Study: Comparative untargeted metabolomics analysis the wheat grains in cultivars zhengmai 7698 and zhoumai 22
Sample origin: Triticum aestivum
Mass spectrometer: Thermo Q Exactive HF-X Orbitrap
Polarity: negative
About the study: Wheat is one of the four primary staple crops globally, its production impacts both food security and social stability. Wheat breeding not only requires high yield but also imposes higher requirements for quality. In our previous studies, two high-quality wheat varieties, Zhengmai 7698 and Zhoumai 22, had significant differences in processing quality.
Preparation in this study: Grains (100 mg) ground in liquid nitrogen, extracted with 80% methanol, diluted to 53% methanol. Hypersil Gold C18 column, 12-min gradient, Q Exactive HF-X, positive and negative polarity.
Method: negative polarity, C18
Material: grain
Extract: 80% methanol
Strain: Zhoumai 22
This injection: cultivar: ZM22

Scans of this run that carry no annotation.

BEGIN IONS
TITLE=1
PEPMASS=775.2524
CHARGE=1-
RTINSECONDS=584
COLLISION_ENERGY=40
144.1705 17
173.9110 15
300.9985 100
709.6661 25
END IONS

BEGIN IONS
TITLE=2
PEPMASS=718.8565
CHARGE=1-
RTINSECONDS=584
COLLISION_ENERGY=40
66.0124 6
159.8366 6
167.0935 6
171.1030 13
213.8461 100
241.8111 6
279.2361 7
300.9962 30
END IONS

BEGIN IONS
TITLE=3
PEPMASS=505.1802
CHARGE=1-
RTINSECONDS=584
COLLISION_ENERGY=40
78.9586 18
112.9856 19
120.8952 6
164.9276 14
218.2622 7
232.9181 8
279.2326 33
280.2370 57
300.9932 30
301.2169 98
369.2048 100
387.6948 7
437.1966 7
END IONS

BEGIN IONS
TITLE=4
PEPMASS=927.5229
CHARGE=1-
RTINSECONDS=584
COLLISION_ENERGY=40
117.0226 14
165.0141 12
301.0003 100
330.2544 17
397.0555 14
710.2341 26
END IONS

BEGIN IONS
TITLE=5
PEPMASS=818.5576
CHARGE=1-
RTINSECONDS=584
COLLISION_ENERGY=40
131.9801 15
279.2363 18
281.1384 16
300.9861 100
681.1448 15
710.3697 33
END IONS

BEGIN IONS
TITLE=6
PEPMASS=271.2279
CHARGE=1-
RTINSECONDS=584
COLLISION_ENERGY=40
83.1000 2
116.9955 3
120.1563 2
134.8283 2
147.0066 2
191.9285 2
202.9931 4
204.9911 5
223.0013 3
223.2086 3
225.2220 45
230.9885 3
250.9949 4
271.2278 100
END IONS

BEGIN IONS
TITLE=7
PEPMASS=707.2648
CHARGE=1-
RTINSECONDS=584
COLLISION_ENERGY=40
80.9798 6
214.0712 100
227.8410 6
300.9915 33
571.2960 15
680.5847 9
END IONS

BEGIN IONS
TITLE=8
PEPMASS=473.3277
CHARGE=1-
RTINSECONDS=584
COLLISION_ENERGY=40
160.8271 3
287.7960 3
300.9662 7
301.0078 19
411.3262 25
429.3378 68
473.3305 100
END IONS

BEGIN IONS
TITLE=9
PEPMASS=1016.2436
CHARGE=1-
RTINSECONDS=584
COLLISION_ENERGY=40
74.8759 26
83.9301 28
145.8686 32
300.9676 66
301.0086 100
END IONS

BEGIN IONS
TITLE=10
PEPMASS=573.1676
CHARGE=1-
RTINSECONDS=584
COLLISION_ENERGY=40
78.9578 100
80.9626 10
96.9695 19
107.9757 6
112.9846 52
146.9619 6
150.1567 6
152.9951 96
154.0001 17
155.0011 24
164.9282 11
174.9570 7
175.9060 6
241.0116 35
242.0185 22
242.9439 8
243.0209 19
255.2333 85
256.2366 54
257.2389 59
300.9810 13
301.2178 62
317.0577 8
369.2053 77
437.1969 16
END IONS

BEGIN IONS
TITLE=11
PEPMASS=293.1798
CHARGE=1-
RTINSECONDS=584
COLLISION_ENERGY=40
89.0232 28
94.9613 2
96.9589 64
157.0108 17
159.1507 2
242.9129 2
252.9909 4
272.9968 4
273.0256 2
283.2448 2
293.1796 100
END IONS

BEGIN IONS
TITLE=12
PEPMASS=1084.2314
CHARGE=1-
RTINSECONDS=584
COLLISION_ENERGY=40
131.1525 27
188.1813 27
229.2019 30
300.9682 69
301.0109 100
457.0538 28
652.0084 29
710.8084 52
END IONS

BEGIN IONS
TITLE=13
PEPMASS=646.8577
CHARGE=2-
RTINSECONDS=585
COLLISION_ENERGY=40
152.9952 89
221.7305 52
221.7514 39
279.2299 26
300.9871 100
301.0552 26
323.9308 22
586.2441 27
791.7227 29
END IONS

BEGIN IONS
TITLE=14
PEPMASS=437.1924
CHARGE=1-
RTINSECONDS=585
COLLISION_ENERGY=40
106.0071 3
109.9778 3
112.9846 24
164.9286 9
174.9571 8
273.0021 4
300.9661 8
301.0087 17
301.2174 91
369.2046 100
377.0059 3
END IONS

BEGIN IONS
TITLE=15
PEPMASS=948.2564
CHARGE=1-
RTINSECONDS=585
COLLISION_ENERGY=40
68.0512 10
106.0564 14
112.9854 17
132.8345 10
161.1435 11
300.9850 100
410.3654 11
499.1261 11
709.8067 22
END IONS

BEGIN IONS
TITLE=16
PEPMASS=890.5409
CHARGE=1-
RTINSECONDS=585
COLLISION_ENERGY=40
103.8558 10
260.2939 12
300.9978 100
500.7268 13
709.8513 26
887.4876 13
END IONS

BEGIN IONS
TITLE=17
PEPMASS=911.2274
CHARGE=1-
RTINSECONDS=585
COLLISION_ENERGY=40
66.9142 12
74.9399 12
213.0506 14
213.0735 13
301.0018 100
506.9039 13
658.1174 15
706.4079 15
709.6561 28
END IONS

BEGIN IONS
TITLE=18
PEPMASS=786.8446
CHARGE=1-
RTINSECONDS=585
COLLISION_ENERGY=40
170.1863 40
221.7415 100
268.0618 52
300.9646 94
301.0129 74
603.5483 46
END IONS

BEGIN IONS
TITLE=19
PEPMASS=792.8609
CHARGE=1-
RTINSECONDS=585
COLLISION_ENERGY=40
62.0117 8
213.8397 57
213.8657 100
233.2765 9
300.9855 45
356.2485 10
411.8253 10
697.0377 10
750.8406 10
END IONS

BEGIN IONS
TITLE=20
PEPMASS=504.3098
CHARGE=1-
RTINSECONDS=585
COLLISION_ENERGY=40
78.9579 15
152.9961 3
158.9154 2
168.0445 5
224.0692 8
242.0831 2
279.2332 100
300.9750 8
301.0164 3
307.2657 13
315.3245 2
485.7027 2
504.3105 60
END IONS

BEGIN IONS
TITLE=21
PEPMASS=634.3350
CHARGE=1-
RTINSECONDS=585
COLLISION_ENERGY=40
87.0727 18
112.9859 57
138.1064 19
218.0105 100
300.9808 30
END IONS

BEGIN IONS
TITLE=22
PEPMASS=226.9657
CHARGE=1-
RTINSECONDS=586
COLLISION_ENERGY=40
70.9980 3
86.9933 8
92.9949 5
102.9878 14
113.8963 3
114.9877 19
130.9826 79
140.9958 6
142.9922 15
158.9777 100
159.0086 3
163.0000 9
178.9934 12
181.0735 5
186.9995 3
206.9893 11
END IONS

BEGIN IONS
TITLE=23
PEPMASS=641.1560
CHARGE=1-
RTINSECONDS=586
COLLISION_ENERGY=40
114.9242 30
263.7053 41
300.9727 100
301.0129 70
389.2337 37
489.3758 35
573.3005 54
END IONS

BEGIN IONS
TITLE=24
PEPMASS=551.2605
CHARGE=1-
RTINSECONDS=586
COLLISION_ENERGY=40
78.9580 8
152.9949 32
184.9203 5
212.9718 5
216.0522 6
255.2328 100
279.2334 35
300.9957 52
415.2329 15
483.2124 8
483.2747 86
END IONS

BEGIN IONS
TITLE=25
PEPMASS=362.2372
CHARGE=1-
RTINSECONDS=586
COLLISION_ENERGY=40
79.9522 3
79.9561 13
80.9646 5
106.9802 5
124.0070 5
130.9846 3
158.9796 11
226.9676 5
294.1857 4
301.0031 4
362.2375 100
END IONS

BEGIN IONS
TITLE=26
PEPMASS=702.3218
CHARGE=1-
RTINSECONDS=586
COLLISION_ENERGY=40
67.9236 14
83.0518 17
112.9852 26
300.9957 100
395.3800 16
END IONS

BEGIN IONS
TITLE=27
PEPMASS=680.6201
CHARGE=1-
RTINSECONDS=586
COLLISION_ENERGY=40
214.1924 54
214.2187 58
253.2201 11
300.9670 13
301.0084 24
337.3479 35
383.3581 9
517.6746 8
680.6204 100
END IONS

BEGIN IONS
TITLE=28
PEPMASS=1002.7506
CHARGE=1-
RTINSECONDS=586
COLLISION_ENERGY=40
78.9583 11
152.9967 6
213.7856 100
279.2318 39
281.2512 12
289.2383 6
300.9983 21
507.0487 6
650.1198 6
1002.7502 40
END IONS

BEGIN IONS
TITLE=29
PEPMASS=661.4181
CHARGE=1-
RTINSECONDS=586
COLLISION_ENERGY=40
78.9585 16
112.9858 48
125.0980 21
181.8761 16
204.9659 16
244.8144 15
300.9610 34
301.0021 100
317.9587 16
661.4234 30
END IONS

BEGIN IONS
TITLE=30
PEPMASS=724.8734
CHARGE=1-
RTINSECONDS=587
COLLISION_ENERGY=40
112.9856 20
214.2037 17
214.2286 100
229.1271 9
301.0102 20
316.9502 11
508.4502 7
END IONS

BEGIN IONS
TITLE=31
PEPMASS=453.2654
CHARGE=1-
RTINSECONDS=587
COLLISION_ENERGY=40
112.9846 100
180.9725 23
248.9607 42
316.9483 5
453.2719 4
END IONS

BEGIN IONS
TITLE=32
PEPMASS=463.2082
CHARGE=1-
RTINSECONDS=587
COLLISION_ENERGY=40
102.9485 26
112.9847 56
146.1773 9
146.9395 33
175.9865 10
190.9296 26
258.9167 12
300.9892 62
327.2377 28
395.2217 100
END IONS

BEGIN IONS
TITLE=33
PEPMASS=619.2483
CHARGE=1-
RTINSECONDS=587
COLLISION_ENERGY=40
85.0040 24
103.1344 26
300.9738 100
483.2851 42
END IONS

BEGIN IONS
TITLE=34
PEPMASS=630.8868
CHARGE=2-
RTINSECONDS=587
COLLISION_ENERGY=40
100.5386 6
139.0323 5
147.1517 6
152.9953 46
173.7835 5
214.4180 24
214.4444 53
279.2327 100
279.2649 9
300.9665 10
301.0070 11
306.1060 5
340.6378 7
365.0818 5
1232.5239 6
END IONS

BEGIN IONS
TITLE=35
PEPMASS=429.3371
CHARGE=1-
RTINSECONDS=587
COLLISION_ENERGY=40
89.0233 18
98.9796 2
100.9329 6
112.9850 4
115.9195 30
116.9273 2
157.0109 17
172.9541 3
224.9990 3
292.9874 3
301.0043 17
333.9322 3
411.3304 7
429.3389 100
END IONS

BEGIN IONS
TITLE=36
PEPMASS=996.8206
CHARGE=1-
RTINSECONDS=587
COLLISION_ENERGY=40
117.1528 6
159.2056 7
214.1211 100
214.1461 10
273.0182 7
300.9744 21
301.0154 13
348.7378 8
532.9576 7
725.7230 7
END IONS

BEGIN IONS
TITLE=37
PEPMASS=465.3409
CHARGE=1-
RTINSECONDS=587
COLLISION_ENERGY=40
109.0077 5
128.8791 4
146.9232 4
192.9298 4
300.9704 13
301.0145 11
337.1886 14
347.9931 5
372.1867 4
465.3421 100
END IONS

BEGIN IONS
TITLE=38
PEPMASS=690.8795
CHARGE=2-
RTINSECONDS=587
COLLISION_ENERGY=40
195.5041 24
221.7214 37
221.7432 61
300.9916 100
385.5358 27
434.5532 27
446.9525 24
END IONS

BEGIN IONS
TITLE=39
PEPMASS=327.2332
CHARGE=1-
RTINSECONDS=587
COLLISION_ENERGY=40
59.0126 9
102.9479 1
107.0866 1
117.0700 1
121.1024 1
124.9726 1
135.1175 1
141.0033 1
146.9388 2
177.1650 1
191.1822 2
214.7708 4
214.7973 8
229.1955 7
249.1888 2
283.2434 42
297.2269 1
300.9825 3
306.9858 2
327.2332 100
END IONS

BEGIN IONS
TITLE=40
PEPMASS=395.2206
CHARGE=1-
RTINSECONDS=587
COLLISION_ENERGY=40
59.0127 9
102.9476 20
104.1092 2
112.9854 2
115.0559 2
146.9379 28
177.1681 2
190.9281 26
214.1953 31
229.1989 5
258.9174 3
283.2437 42
300.9677 4
301.0092 6
327.2333 100
349.3122 2
374.9936 2
395.2207 89
END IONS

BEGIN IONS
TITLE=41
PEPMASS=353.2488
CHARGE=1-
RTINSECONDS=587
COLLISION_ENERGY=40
64.9274 11
88.0392 76
89.0429 12
96.9589 63
99.9253 16
105.0619 11
115.9201 13
116.9190 10
116.9286 33
120.9623 32
148.9564 100
216.1998 11
216.2354 96
216.9470 49
279.1808 18
284.9352 15
300.9984 34
335.2426 18
337.2167 52
END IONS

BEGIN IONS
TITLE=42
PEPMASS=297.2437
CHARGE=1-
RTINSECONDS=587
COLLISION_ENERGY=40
56.9201 2
92.9273 4
116.9861 3
132.9808 3
141.1794 2
149.0087 14
160.9774 11
228.9670 4
228.9920 7
248.9988 3
251.2374 16
256.9875 8
261.7422 2
264.9873 8
276.9910 4
279.2356 2
297.2437 100
END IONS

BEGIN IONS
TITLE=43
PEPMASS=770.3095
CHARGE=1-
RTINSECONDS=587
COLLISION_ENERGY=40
76.9336 24
78.9585 31
261.7489 28
279.2366 57
281.2513 25
300.9656 40
301.0069 100
710.5426 47
END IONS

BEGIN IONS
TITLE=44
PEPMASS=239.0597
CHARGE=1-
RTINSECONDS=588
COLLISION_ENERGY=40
74.9895 6
91.0209 8
102.9557 45
112.9856 3
149.0099 3
178.9943 2
190.9931 2
218.9877 2
222.9929 2
223.0282 100
END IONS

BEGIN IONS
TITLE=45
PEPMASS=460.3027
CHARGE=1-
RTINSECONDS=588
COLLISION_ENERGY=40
58.9825 4
83.0494 4
125.0610 3
130.0864 96
152.9964 8
168.0701 3
214.1159 6
214.1543 23
214.1897 8
221.7569 6
300.9918 7
392.3173 100
416.3316 8
424.3370 13
END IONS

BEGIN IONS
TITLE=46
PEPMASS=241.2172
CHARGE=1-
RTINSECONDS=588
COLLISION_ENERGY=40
104.9527 2
110.9746 1
154.9936 1
220.9863 1
221.0062 1
225.0253 2
241.2172 100
END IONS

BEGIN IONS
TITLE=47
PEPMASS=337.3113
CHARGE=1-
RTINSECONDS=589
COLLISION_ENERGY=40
75.0080 2
96.9590 12
122.9758 1
132.9795 2
225.2238 2
240.9894 1
268.9873 1
276.9918 1
291.2710 1
293.2870 2
296.9990 1
301.0014 3
316.9527 1
316.9882 2
337.3124 100
END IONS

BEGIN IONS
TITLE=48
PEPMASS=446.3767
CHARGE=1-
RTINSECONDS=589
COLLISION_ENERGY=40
74.0959 2
75.0870 2
146.9604 31
163.0756 37
174.9556 61
214.2168 2
214.2583 9
221.7512 3
233.2762 2
242.9434 28
301.0030 3
310.9351 5
428.3311 2
446.3770 100
END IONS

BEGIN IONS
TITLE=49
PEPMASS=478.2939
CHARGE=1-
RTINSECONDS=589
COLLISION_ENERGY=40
78.9578 72
96.9696 8
152.9949 27
171.0055 24
281.2515 3
300.9954 2
404.2634 2
410.2462 4
478.2938 100
END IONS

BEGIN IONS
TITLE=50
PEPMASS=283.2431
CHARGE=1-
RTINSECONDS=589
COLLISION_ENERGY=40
159.0062 16
179.0124 11
214.9951 13
215.9339 100
216.9918 25
222.9819 11
242.9903 14
260.3120 11
262.9951 18
266.9689 12
283.2410 75
END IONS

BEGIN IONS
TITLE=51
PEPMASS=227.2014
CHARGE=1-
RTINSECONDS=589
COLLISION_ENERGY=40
70.9981 2
78.9576 7
86.9933 4
91.8704 1
102.9877 9
114.9877 11
117.9811 1
130.9826 45
140.9960 3
142.9917 7
152.9949 13
158.9777 59
162.9993 4
166.9942 2
178.9934 5
181.0732 3
187.0009 3
206.9892 5
210.9760 4
214.0229 6
214.0488 17
227.2014 100
END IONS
